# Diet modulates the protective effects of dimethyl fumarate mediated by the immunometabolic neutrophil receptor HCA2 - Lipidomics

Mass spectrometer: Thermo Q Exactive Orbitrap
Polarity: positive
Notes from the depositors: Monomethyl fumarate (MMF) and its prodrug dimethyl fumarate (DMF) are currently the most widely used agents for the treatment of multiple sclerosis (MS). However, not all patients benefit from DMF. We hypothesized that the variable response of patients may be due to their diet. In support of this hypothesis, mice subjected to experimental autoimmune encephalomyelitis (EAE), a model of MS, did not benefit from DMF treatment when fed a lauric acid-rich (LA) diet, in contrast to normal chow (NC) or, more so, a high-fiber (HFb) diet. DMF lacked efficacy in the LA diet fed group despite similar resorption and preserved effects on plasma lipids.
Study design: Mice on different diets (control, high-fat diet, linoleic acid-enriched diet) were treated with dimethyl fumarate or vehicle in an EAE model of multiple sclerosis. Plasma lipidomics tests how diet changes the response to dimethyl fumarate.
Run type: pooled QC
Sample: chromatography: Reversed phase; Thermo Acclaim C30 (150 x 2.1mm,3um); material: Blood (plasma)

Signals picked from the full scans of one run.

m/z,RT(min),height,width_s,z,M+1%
1294.237,17.42,3.8e5,9,1,94
867.705,17.42,2.5e5,54,-,-
674.586,17.42,2.5e5,11,1,48
705.581,17.44,2.4e5,12,1,50
765.601,17.52,2.7e6,11,1,53
760.645,17.52,1.9e6,14,1,52
917.720,17.52,1.0e6,21,-,-
781.577,17.52,3.3e5,8,-,-
919.687,17.52,1.7e5,11,-,-
851.699,17.55,6.4e5,19,1,47
848.694,17.55,5.9e5,11,1,61
791.616,17.55,2.3e5,10,-,-
829.716,17.60,3.5e6,19,1,59
1665.454,17.60,1.3e6,9,1,92
1664.453,17.60,7.1e5,9,-,-
762.652,17.60,3.9e5,11,-,-
647.557,17.60,3.3e5,15,-,-
808.699,17.60,2.9e5,15,-,-
599.503,17.60,2.8e5,14,-,-
865.686,17.60,2.6e5,14,-,-
858.692,17.60,2.4e5,21,-,-
951.485,17.60,2.3e5,12,-,-
896.706,17.60,2.0e5,24,-,-
1372.119,17.63,4.8e6,9,1,103
725.638,17.63,4.1e6,9,-,-
757.554,17.63,3.4e6,12,1,46
726.632,17.63,2.6e6,9,1,43
893.527,17.63,1.3e6,9,1,45
774.543,17.63,1.3e6,8,1,34
726.661,17.63,1.0e6,9,1,58
1424.131,17.63,8.9e5,10,-,-
825.541,17.63,8.7e5,9,1,68
962.755,17.63,8.3e5,9,1,44
747.523,17.63,7.6e5,9,1,41
1314.135,17.63,6.5e5,9,1,87
913.771,17.63,6.2e5,17,-,-
339.032,17.63,5.5e5,9,-,-
988.771,17.63,5.2e5,14,1,50
886.747,17.63,5.1e5,14,1,64
883.499,17.63,4.9e5,9,-,-
607.563,17.63,4.8e5,8,-,-
1029.503,17.63,4.6e5,12,-,-
771.569,17.63,4.4e5,12,-,-
339.283,17.63,4.4e5,9,-,-
740.672,17.63,4.2e5,10,-,-
698.626,17.63,4.1e5,9,-,-
975.534,17.63,3.9e5,12,-,-
754.651,17.63,3.5e5,14,-,-
282.278,17.63,3.4e5,9,-,-
978.510,17.63,2.9e5,12,-,-
919.733,17.67,3.0e6,15,1,60
879.742,17.67,2.8e6,14,1,66
893.719,17.67,2.7e6,15,1,59
853.726,17.67,2.5e6,12,1,59
914.779,17.67,2.1e6,12,1,65
888.763,17.67,1.4e6,12,1,56
634.647,17.67,1.1e6,10,1,55
689.518,17.67,1.0e6,12,1,35
856.714,17.67,8.7e5,19,1,69
961.519,17.67,7.8e5,12,1,81
1398.133,17.67,6.5e5,8,1,85
597.487,17.67,3.3e5,12,-,-
1300.148,17.67,3.2e5,13,-,-
910.520,17.67,3.2e5,14,-,-
907.544,17.67,3.2e5,9,-,-
1097.492,17.67,2.9e5,12,-,-
369.350,17.67,2.6e5,14,-,-
984.736,17.67,2.5e5,12,-,-
809.702,17.67,2.4e5,15,-,-
758.220,17.67,2.4e5,14,-,-
627.532,17.67,2.3e5,12,-,-
897.712,17.67,2.3e5,15,-,-
860.732,17.67,2.1e5,14,-,-
868.711,17.67,2.1e5,30,-,-
1014.787,17.67,1.9e5,18,-,-
521.455,17.70,8.2e6,10,1,37
994.328,17.70,5.4e6,8,1,81
1377.205,17.70,3.4e6,10,1,95
411.346,17.70,3.2e6,8,1,26
731.556,17.70,2.7e6,11,1,40
783.572,17.70,6.4e5,15,-,-
1403.224,17.70,3.8e5,9,-,-
693.603,17.70,2.8e5,6,-,-
826.710,17.70,2.4e5,18,-,-
904.715,17.70,2.2e5,15,-,-
1080.850,17.70,2.2e5,14,-,-
628.373,17.73,2.3e6,9,1,40
906.716,17.73,6.3e5,7,-,-
465.393,17.73,5.7e5,11,-,-
908.789,17.73,4.2e5,7,-,-
911.673,17.73,3.7e5,7,-,-
1272.126,17.77,6.8e5,17,1,88
1339.206,17.77,6.7e5,7,1,107
1298.140,17.77,6.4e5,15,1,79
1365.220,17.77,2.9e5,8,-,-
789.620,17.77,2.3e5,54,-,-
843.701,17.77,2.0e5,22,-,-
638.644,17.80,1.4e6,9,1,39
631.563,17.80,7.7e5,15,1,56
1128.315,17.80,7.3e5,7,-,-
608.633,17.80,6.2e5,9,-,-
549.487,17.80,5.2e5,12,1,39
1328.209,17.80,4.1e5,8,-,-
788.651,17.80,3.8e5,13,1,46
812.676,17.80,3.6e5,12,-,-
620.633,17.80,3.2e5,9,-,-
960.784,17.80,2.8e5,9,1,70
630.615,17.80,2.0e5,9,-,-
1028.804,17.80,1.8e5,9,-,-
1408.178,17.82,3.7e6,13,1,92
1434.195,17.82,1.5e6,9,1,102
660.626,17.82,1.4e6,12,1,46
605.547,17.82,1.3e6,13,1,43
565.554,17.82,2.0e5,9,1,51
519.440,17.85,9.2e6,11,1,37
757.574,17.85,3.6e6,9,1,56
1460.211,17.85,2.5e6,9,1,102
764.675,17.85,8.9e5,11,1,51
523.472,17.85,7.2e5,11,1,38
1324.158,17.85,4.2e5,9,1,73
809.587,17.85,3.9e5,11,-,-
1380.239,17.85,2.5e5,7,-,-
719.619,17.85,2.4e5,9,1,56
786.659,17.88,1.1e6,11,1,60
791.615,17.88,1.1e6,9,1,58
778.664,17.88,7.4e5,9,1,35
547.472,17.88,6.1e5,9,1,36
777.672,17.88,5.8e5,11,-,-
736.576,17.88,3.3e5,18,-,-
804.682,17.88,3.2e5,26,1,36
885.715,17.88,2.8e5,14,1,38
830.698,17.92,1.2e6,23,1,62
1738.477,17.95,5.1e5,8,1,154
683.595,17.95,3.6e5,11,-,-
682.670,17.95,2.5e5,13,1,58
969.696,17.95,2.1e5,11,1,76
650.645,17.98,7.1e6,10,1,46
1322.264,17.98,2.4e6,8,1,95
1391.238,17.98,2.1e6,9,1,89
614.623,17.98,1.7e6,10,1,46
688.600,17.98,5.7e5,10,1,47
1339.207,17.98,5.0e5,9,-,-
1365.223,17.98,3.4e5,7,1,103
708.698,17.98,2.7e5,7,-,-
704.652,17.98,2.6e5,13,1,60
740.614,17.98,2.4e5,9,-,-
964.740,17.98,2.3e5,13,1,74
602.623,17.98,2.0e5,9,1,45
852.682,17.98,2.0e5,22,-,-
264.268,17.98,1.8e5,10,-,-
1014.751,17.98,1.8e5,10,1,67
884.709,17.98,1.7e5,15,-,-
880.715,18.01,6.9e5,19,1,58
1417.254,18.01,3.1e5,9,1,76
709.694,18.01,2.7e5,8,1,49
762.661,18.04,1.8e6,17,1,50
921.752,18.04,1.3e6,18,1,56
601.519,18.04,3.3e5,14,1,39
735.569,18.04,3.2e5,18,-,-
575.504,18.04,3.1e5,14,1,37
917.794,18.04,3.0e5,18,-,-
767.616,18.06,1.9e6,29,1,53
895.736,18.06,1.4e6,40,1,63
1443.271,18.06,2.6e5,9,1,102
788.677,18.09,4.2e6,10,1,56
917.721,18.09,1.4e6,21,1,63
891.705,18.09,1.0e6,14,1,61
912.766,18.09,9.6e5,23,1,59
657.580,18.09,8.5e5,10,1,44
599.504,18.09,4.5e5,12,1,50
491.410,18.09,3.1e5,12,1,35
870.727,18.09,2.8e5,37,-,-
737.577,18.09,2.6e5,11,1,35
862.710,18.09,2.0e5,9,1,55
893.664,18.09,1.9e5,19,1,49
771.651,18.09,1.9e5,10,1,55
888.710,18.09,1.8e5,17,1,71
793.632,18.13,4.3e6,10,1,55
721.579,18.13,8.0e5,11,1,47
699.596,18.13,8.0e5,12,1,50
886.751,18.13,6.4e5,14,1,57
809.608,18.13,4.6e5,10,-,-
843.734,18.13,4.0e5,18,1,53
837.655,18.13,3.0e5,11,1,62
711.569,18.15,1.0e6,18,1,54
703.586,18.18,2.4e6,11,1,48
698.630,18.18,1.7e6,11,1,45
846.696,18.18,7.3e5,19,1,56
481.426,18.18,3.9e5,11,1,37
719.560,18.18,2.1e5,11,1,50
817.633,18.21,2.6e6,9,1,58
812.678,18.21,2.3e6,10,1,59
872.711,18.21,1.2e6,22,1,54
729.601,18.21,1.1e6,10,1,43
724.646,18.21,7.6e5,12,1,49
833.608,18.21,3.7e5,9,1,62
507.441,18.21,2.1e5,9,1,30
1069.352,18.24,2.0e6,10,1,93
1068.351,18.24,1.9e6,10,-,-
940.743,18.27,1.9e6,11,1,64
945.696,18.27,1.8e6,11,1,69
920.740,18.27,6.8e5,22,-,-
843.648,18.27,3.7e5,14,1,53
838.693,18.27,3.3e5,16,1,57
961.669,18.27,3.1e5,11,1,71
1014.790,18.27,2.4e5,13,1,69
1203.337,18.30,1.1e6,9,1,89
995.711,18.30,9.1e5,9,1,70
990.753,18.30,8.6e5,11,1,69
1202.336,18.30,8.2e5,9,-,-
888.766,18.30,6.8e5,18,1,62
1813.497,18.30,5.1e5,9,1,129
1045.726,18.30,4.6e5,9,1,69
1812.496,18.30,2.6e5,11,-,-
819.644,18.32,5.3e5,12,-,-
1040.769,18.32,4.0e5,10,1,83
919.680,18.32,3.5e5,13,1,66
914.725,18.32,3.4e5,13,1,65
674.642,18.36,2.5e6,9,1,42
652.660,18.36,1.9e6,9,1,47
939.704,18.36,6.7e5,11,-,-
934.750,18.36,6.5e5,11,1,58
634.650,18.36,3.2e5,11,1,64
622.650,18.36,3.1e5,9,1,47
846.731,18.39,3.6e5,9,1,67
882.763,18.39,3.0e5,18,-,-
891.783,18.39,2.4e5,40,-,-
1469.263,18.39,2.2e5,7,1,109
1024.903,18.39,1.8e5,11,1,52
833.583,18.43,2.2e6,9,1,58
864.708,18.43,2.0e6,11,1,58
869.663,18.43,1.7e6,11,1,61
854.676,18.43,1.3e6,9,1,61
840.684,18.43,1.0e6,9,1,62
1612.231,18.43,9.6e5,9,1,127
853.681,18.43,7.1e5,9,-,-
869.721,18.43,4.6e5,43,-,-
713.550,18.43,4.4e5,9,1,51
777.618,18.43,3.6e5,9,1,71
671.503,18.43,2.6e5,7,-,-
750.661,18.43,2.5e5,11,1,37
645.487,18.43,2.4e5,9,-,-
755.616,18.43,2.4e5,14,1,44
856.748,18.43,2.4e5,14,-,-
603.441,18.43,2.2e5,9,1,55
885.637,18.43,2.1e5,13,1,57
659.503,18.43,1.8e5,9,-,-
646.491,18.43,1.7e5,9,-,-
718.668,18.45,1.7e5,14,1,48
941.805,18.48,2.8e5,17,1,74
967.818,18.51,5.3e5,23,1,68
1012.768,18.51,2.7e5,9,1,67
1034.752,18.51,1.9e5,9,1,75
793.631,18.54,3.1e6,9,1,52
788.675,18.54,3.0e6,13,1,55
686.642,18.54,1.7e6,9,1,45
646.649,18.54,8.1e5,11,1,50
687.568,18.54,6.1e5,14,1,51
990.790,18.54,4.4e5,11,1,73
664.660,18.54,3.8e5,11,1,52
809.607,18.54,3.3e5,7,-,-
908.735,18.54,2.9e5,11,-,-
913.691,18.54,2.3e5,9,1,73
987.683,18.57,1.4e6,7,1,68
971.709,18.60,9.0e6,9,1,64
895.678,18.60,2.6e6,8,1,59
921.694,18.60,2.5e6,11,1,61
1021.724,18.60,1.5e6,8,-,-
1887.509,18.60,5.4e5,8,1,148
820.650,18.60,4.4e5,7,-,-
911.652,18.60,3.2e5,5,-,-
890.722,18.63,4.4e6,11,1,60
1016.766,18.63,2.5e6,10,1,79
910.747,18.63,7.4e5,18,1,73
815.695,18.67,1.3e6,11,-,-
854.741,18.67,1.0e6,10,1,64
893.718,18.67,1.0e6,8,1,65
989.548,18.67,8.9e5,13,1,58
881.758,18.67,7.1e5,25,-,-
871.734,18.67,6.7e5,18,-,-
1616.300,18.67,5.8e5,13,1,97
726.658,18.67,5.5e5,11,-,-
439.393,18.67,5.3e5,14,-,-
752.675,18.67,4.3e5,11,-,-
733.572,18.69,8.9e6,13,1,47
840.705,18.69,7.6e6,14,1,54
759.587,18.69,6.6e6,13,1,53
1459.283,18.69,5.7e6,8,1,122
916.737,18.69,5.7e6,18,1,65
493.424,18.69,5.2e6,11,1,41
785.585,18.69,3.1e6,10,1,46
753.669,18.69,2.7e6,13,1,75
1454.195,18.69,2.4e6,8,1,92
1428.183,18.69,2.3e6,13,1,108
1144.363,18.69,1.9e6,6,1,59
914.779,18.69,1.9e6,13,1,52
811.600,18.69,1.7e6,13,1,44
779.685,18.69,1.5e6,13,-,-
1142.366,18.69,1.5e6,11,1,111
888.764,18.69,1.4e6,18,1,46
721.634,18.69,1.4e6,11,1,68
780.678,18.69,1.2e6,13,1,54
1480.206,18.69,1.2e6,8,1,72
921.561,18.69,1.2e6,11,1,56
802.574,18.69,9.3e5,13,1,81
853.573,18.69,8.0e5,8,-,-
775.556,18.69,7.5e5,8,-,-
1057.534,18.69,6.1e5,11,-,-
859.697,18.69,6.0e5,10,1,76
947.577,18.69,5.3e5,11,-,-
801.574,18.69,4.5e5,11,-,-
828.592,18.69,4.3e5,11,-,-
1130.871,18.69,3.4e5,27,-,-
383.329,18.69,3.2e5,22,-,-
845.718,18.69,3.1e5,20,-,-
628.373,18.69,2.9e5,20,-,-
338.340,18.69,2.2e5,20,-,-
549.486,18.73,3.6e6,9,1,35
845.661,18.73,2.2e6,14,1,58
1278.349,18.73,2.0e6,9,1,73
1276.350,18.73,1.9e6,9,-,-
897.750,18.73,1.2e6,14,1,69
960.762,18.73,6.7e5,11,1,78
1540.267,18.73,6.6e5,16,1,122
1355.204,18.73,6.3e5,16,-,-
892.792,18.73,6.1e5,11,1,67
923.763,18.73,6.0e5,29,1,76
918.810,18.73,5.8e5,16,1,62
664.455,18.73,4.7e5,29,-,-
1566.284,18.73,4.6e5,14,1,122
523.470,18.77,3.9e6,10,-,-
1593.303,18.77,1.3e6,7,-,-
465.392,18.77,7.2e5,10,-,-
872.741,18.77,3.5e5,18,-,-
1490.254,18.82,4.4e6,10,1,109
597.486,18.82,6.4e5,13,-,-
884.733,18.82,6.2e5,17,1,56
889.688,18.82,5.0e5,9,-,-
863.672,18.82,4.3e5,9,-,-
547.470,18.86,6.6e6,11,1,35
1516.271,18.86,2.5e6,10,1,90
785.605,18.86,2.3e6,10,-,-
814.690,18.86,1.8e6,25,-,-
636.664,18.86,9.2e5,8,1,41
577.518,18.86,7.6e5,19,-,-
1642.317,18.86,7.4e5,11,1,108
806.693,18.86,5.4e5,8,1,60
1692.331,18.86,4.4e5,6,1,116
666.674,18.86,2.4e5,8,-,-
1719.352,18.86,2.4e5,8,1,157
795.645,18.89,8.9e6,12,1,54
1013.697,18.89,2.2e6,12,1,71
819.645,18.89,1.2e6,13,1,55
1694.346,18.89,1.1e6,8,1,99
601.517,18.89,9.8e5,15,1,39
575.502,18.89,9.8e5,19,1,43
1542.284,18.89,8.3e5,15,1,90
1020.796,18.89,6.5e5,7,1,63
984.775,18.89,6.4e5,10,1,64
1963.526,18.89,6.2e5,10,1,60
1034.791,18.89,6.2e5,10,1,72
647.501,18.89,5.4e5,10,-,-
805.702,18.89,5.1e5,13,-,-
1744.364,18.89,5.0e5,7,-,-
551.501,18.89,3.7e5,17,-,-
1771.379,18.89,2.5e5,7,-,-
619.600,18.89,2.5e5,13,-,-
909.693,18.89,2.4e5,25,1,59
593.585,18.89,2.4e5,10,-,-
831.718,18.89,2.3e5,10,-,-
654.637,18.89,2.3e5,15,-,-
832.712,18.89,2.0e5,25,1,48
963.681,18.92,2.1e6,12,1,68
633.578,18.92,1.2e6,10,1,40
659.593,18.92,8.1e5,15,1,49
491.408,18.92,7.7e5,10,1,34
811.621,18.92,6.8e5,10,1,53
983.780,18.92,3.4e5,10,-,-
1033.792,18.92,3.2e5,10,-,-
905.740,18.92,1.9e5,10,-,-
1922.443,18.92,1.8e5,7,1,162
685.551,18.94,3.6e5,21,1,53
1156.885,18.94,2.4e5,21,1,79
861.736,18.94,1.8e5,25,-,-
1568.303,18.98,9.6e5,8,1,115
1746.375,18.98,6.3e5,14,1,106
1594.318,18.98,5.3e5,10,1,95
1796.393,18.98,3.8e5,8,1,98
519.440,19.02,5.6e6,19,1,38
837.635,19.02,4.0e6,10,1,58
599.502,19.02,3.8e6,10,1,43
799.680,19.02,2.7e6,10,1,56
1620.334,19.02,2.5e6,8,1,104
858.727,19.02,1.4e6,15,1,49
857.732,19.02,1.0e6,8,-,-
845.741,19.02,9.4e5,8,1,25
895.740,19.02,8.8e5,23,1,65
1697.366,19.02,5.6e5,10,-,-
889.650,19.02,4.7e5,10,1,50
891.783,19.02,4.1e5,35,-,-
